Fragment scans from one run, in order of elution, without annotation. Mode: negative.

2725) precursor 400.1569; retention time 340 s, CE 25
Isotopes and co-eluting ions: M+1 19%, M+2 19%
1. x=99.925 y=0.75
2. x=100.068 y=0.36
3. x=115.920 y=0.88
4. x=168.126 y=0.31
5. x=282.171 y=0.36
6. x=301.231 y=0.69
7. x=355.159 y=1.00

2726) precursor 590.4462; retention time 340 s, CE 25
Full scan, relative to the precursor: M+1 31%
1. x=322.888 y=0.06
2. x=365.342 y=0.20
3. x=373.867 y=0.06
4. x=590.446 y=1.00

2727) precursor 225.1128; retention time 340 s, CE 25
1. x=153.197 y=0.13
2. x=163.112 y=0.13
3. x=181.123 y=0.18
4. x=181.158 y=0.15
5. x=207.102 y=0.33
6. x=225.113 y=1.00

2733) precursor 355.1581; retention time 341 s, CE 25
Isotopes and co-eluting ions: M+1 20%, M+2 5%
1. x=90.073 y=0.02
2. x=99.924 y=0.07
3. x=115.920 y=0.07
4. x=116.927 y=0.28
5. x=168.044 y=0.03
6. x=197.218 y=0.03
7. x=250.022 y=0.03
8. x=296.079 y=0.03
9. x=301.224 y=0.07
10. x=343.161 y=0.04
11. x=355.158 y=1.00

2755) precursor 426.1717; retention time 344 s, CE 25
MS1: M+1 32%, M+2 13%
1. x=99.924 y=1.00
2. x=110.944 y=0.27
3. x=115.920 y=0.93
4. x=178.101 y=0.25
5. x=301.215 y=0.76
6. x=350.693 y=0.24
7. x=374.964 y=0.25
8. x=381.172 y=0.98

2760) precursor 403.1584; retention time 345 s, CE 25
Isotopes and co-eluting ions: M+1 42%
1. x=94.866 y=0.23
2. x=99.924 y=0.78
3. x=115.920 y=0.40
4. x=224.765 y=0.23
5. x=225.207 y=0.22
6. x=228.823 y=0.51
7. x=278.187 y=0.25
8. x=301.221 y=0.38
9. x=320.325 y=0.23
10. x=367.688 y=0.26
11. x=403.157 y=1.00

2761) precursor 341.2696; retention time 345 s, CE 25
1. x=75.008 y=1.00
2. x=80.966 y=0.19
3. x=115.920 y=0.22
4. x=222.840 y=0.26
5. x=281.088 y=0.47
6. x=283.263 y=0.44
7. x=297.243 y=0.60

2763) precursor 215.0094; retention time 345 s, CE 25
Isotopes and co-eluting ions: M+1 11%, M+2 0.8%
1. x=214.960 y=0.01
2. x=215.009 y=1.00
3. x=215.048 y=0.01
4. x=215.058 y=0.01
5. x=215.127 y=0.01

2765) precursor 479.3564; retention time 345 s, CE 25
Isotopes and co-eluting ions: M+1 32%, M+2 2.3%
1. x=119.835 y=0.01
2. x=119.846 y=0.01
3. x=479.356 y=1.00

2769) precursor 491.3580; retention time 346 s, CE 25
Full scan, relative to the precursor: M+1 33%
1. x=227.955 y=0.16
2. x=227.977 y=0.24
3. x=301.226 y=0.16
4. x=396.797 y=0.14
5. x=491.358 y=1.00

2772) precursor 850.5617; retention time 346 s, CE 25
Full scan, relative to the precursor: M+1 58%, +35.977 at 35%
1. x=120.006 y=0.57
2. x=255.233 y=0.59
3. x=327.235 y=1.00
4. x=790.544 y=0.82

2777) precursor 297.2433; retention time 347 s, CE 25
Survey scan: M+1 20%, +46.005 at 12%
1. x=110.927 y=0.03
2. x=151.958 y=0.03
3. x=213.765 y=0.03
4. x=226.780 y=0.10
5. x=297.243 y=1.00

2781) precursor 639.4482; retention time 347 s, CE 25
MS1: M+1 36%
1. x=87.651 y=0.36
2. x=94.447 y=0.32
3. x=167.230 y=0.38
4. x=301.209 y=1.00
5. x=301.249 y=0.56
6. x=570.477 y=0.38

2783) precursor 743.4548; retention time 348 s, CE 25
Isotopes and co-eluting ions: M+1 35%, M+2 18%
1. x=115.920 y=0.33
2. x=136.940 y=0.36
3. x=144.904 y=0.41
4. x=250.231 y=0.28
5. x=550.738 y=0.28
6. x=697.442 y=1.00

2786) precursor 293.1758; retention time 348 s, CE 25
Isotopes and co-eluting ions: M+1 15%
1. x=193.159 y=0.06
2. x=220.146 y=0.18
3. x=221.154 y=0.69
4. x=236.105 y=1.00
5. x=249.186 y=0.05
6. x=293.178 y=0.55

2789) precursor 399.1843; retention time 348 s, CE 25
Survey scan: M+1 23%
1. x=75.944 y=0.01
2. x=92.928 y=0.02
3. x=115.920 y=0.11
4. x=135.020 y=0.01
5. x=148.917 y=0.03
6. x=151.033 y=0.01
7. x=194.924 y=0.05
8. x=200.046 y=0.01
9. x=229.825 y=0.02
10. x=301.215 y=0.02
11. x=367.194 y=0.06
12. x=399.184 y=1.00

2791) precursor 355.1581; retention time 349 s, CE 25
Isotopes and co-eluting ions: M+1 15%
1. x=99.925 y=0.08
2. x=107.932 y=0.07
3. x=116.927 y=0.20
4. x=161.137 y=0.07
5. x=226.812 y=0.17
6. x=301.209 y=0.17
7. x=355.157 y=1.00

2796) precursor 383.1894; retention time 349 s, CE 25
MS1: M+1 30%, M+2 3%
1. x=99.925 y=0.05
2. x=100.932 y=0.01
3. x=115.920 y=0.04
4. x=116.928 y=0.19
5. x=117.935 y=0.01
6. x=339.199 y=0.02
7. x=353.179 y=0.02
8. x=371.190 y=0.03
9. x=383.189 y=1.00

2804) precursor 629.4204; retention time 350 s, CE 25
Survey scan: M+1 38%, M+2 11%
1. x=199.156 y=0.48
2. x=277.126 y=0.52
3. x=301.203 y=0.47
4. x=301.236 y=1.00
5. x=515.767 y=0.44

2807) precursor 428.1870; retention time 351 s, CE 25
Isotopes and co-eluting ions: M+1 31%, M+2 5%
1. x=99.925 y=0.61
2. x=100.932 y=0.06
3. x=115.920 y=0.66
4. x=116.928 y=0.14
5. x=144.922 y=0.30
6. x=161.894 y=0.04
7. x=291.883 y=0.07
8. x=340.218 y=0.04
9. x=383.189 y=1.00
10. x=383.247 y=0.03
11. x=384.209 y=0.05

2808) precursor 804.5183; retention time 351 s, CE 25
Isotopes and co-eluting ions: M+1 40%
1. x=132.926 y=0.07
2. x=168.046 y=0.08
3. x=232.828 y=0.07
4. x=255.234 y=0.19
5. x=280.236 y=0.10
6. x=281.249 y=1.00
7. x=285.184 y=0.11
8. x=301.228 y=0.24
9. x=325.217 y=0.15
10. x=333.270 y=0.09
11. x=343.227 y=0.31
12. x=436.895 y=0.08
13. x=478.294 y=0.13
14. x=744.553 y=0.45
15. x=804.526 y=0.68

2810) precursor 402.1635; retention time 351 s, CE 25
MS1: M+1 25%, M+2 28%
1. x=99.925 y=0.06
2. x=115.920 y=0.02
3. x=116.927 y=0.02
4. x=118.899 y=0.08
5. x=134.893 y=0.02
6. x=135.901 y=0.04
7. x=301.225 y=0.01
8. x=366.187 y=0.24
9. x=402.163 y=1.00

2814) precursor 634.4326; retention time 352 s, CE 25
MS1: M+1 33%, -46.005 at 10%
1. x=87.057 y=0.39
2. x=228.863 y=1.00
3. x=357.305 y=0.39
4. x=364.344 y=0.41
5. x=588.428 y=0.48

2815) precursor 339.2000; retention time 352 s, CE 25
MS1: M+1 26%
1. x=75.008 y=0.08
2. x=99.925 y=0.07
3. x=110.945 y=0.05
4. x=117.957 y=0.04
5. x=158.927 y=0.04
6. x=166.900 y=0.04
7. x=186.930 y=0.04
8. x=195.033 y=0.03
9. x=301.237 y=0.06
10. x=339.199 y=1.00

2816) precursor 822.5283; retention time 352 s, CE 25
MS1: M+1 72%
1. x=168.054 y=0.22
2. x=249.241 y=0.22
3. x=283.265 y=0.55
4. x=359.223 y=0.42
5. x=822.534 y=1.00

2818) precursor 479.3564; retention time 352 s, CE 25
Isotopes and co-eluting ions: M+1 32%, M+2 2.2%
1. x=119.835 y=0.01
2. x=479.356 y=1.00

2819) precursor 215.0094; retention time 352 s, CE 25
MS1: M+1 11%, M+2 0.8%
1. x=214.960 y=0.01
2. x=215.009 y=1.00
3. x=215.128 y=0.01

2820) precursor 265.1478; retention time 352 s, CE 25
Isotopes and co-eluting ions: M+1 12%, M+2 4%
1. x=96.959 y=0.06
2. x=265.148 y=1.00

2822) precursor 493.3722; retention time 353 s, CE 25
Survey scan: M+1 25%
1. x=174.955 y=0.01
2. x=288.937 y=0.01
3. x=301.213 y=0.01
4. x=350.137 y=0.01
5. x=447.238 y=0.01
6. x=465.248 y=0.01
7. x=493.372 y=1.00

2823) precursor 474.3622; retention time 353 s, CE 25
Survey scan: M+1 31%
1. x=228.185 y=0.02
2. x=301.224 y=0.01
3. x=341.216 y=0.01
4. x=351.060 y=0.01
5. x=366.851 y=0.01
6. x=385.206 y=0.02
7. x=404.948 y=0.01
8. x=429.194 y=0.01
9. x=474.362 y=1.00

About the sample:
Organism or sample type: Mus musculus
MS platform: Thermo Q Exactive Plus Orbitrap
Method: negative mode, reversed phase C18
Time: 3 h NAC
Treatment: 24 h fasting then N-acetylcysteine
Genotype: wild type
Material: liver
This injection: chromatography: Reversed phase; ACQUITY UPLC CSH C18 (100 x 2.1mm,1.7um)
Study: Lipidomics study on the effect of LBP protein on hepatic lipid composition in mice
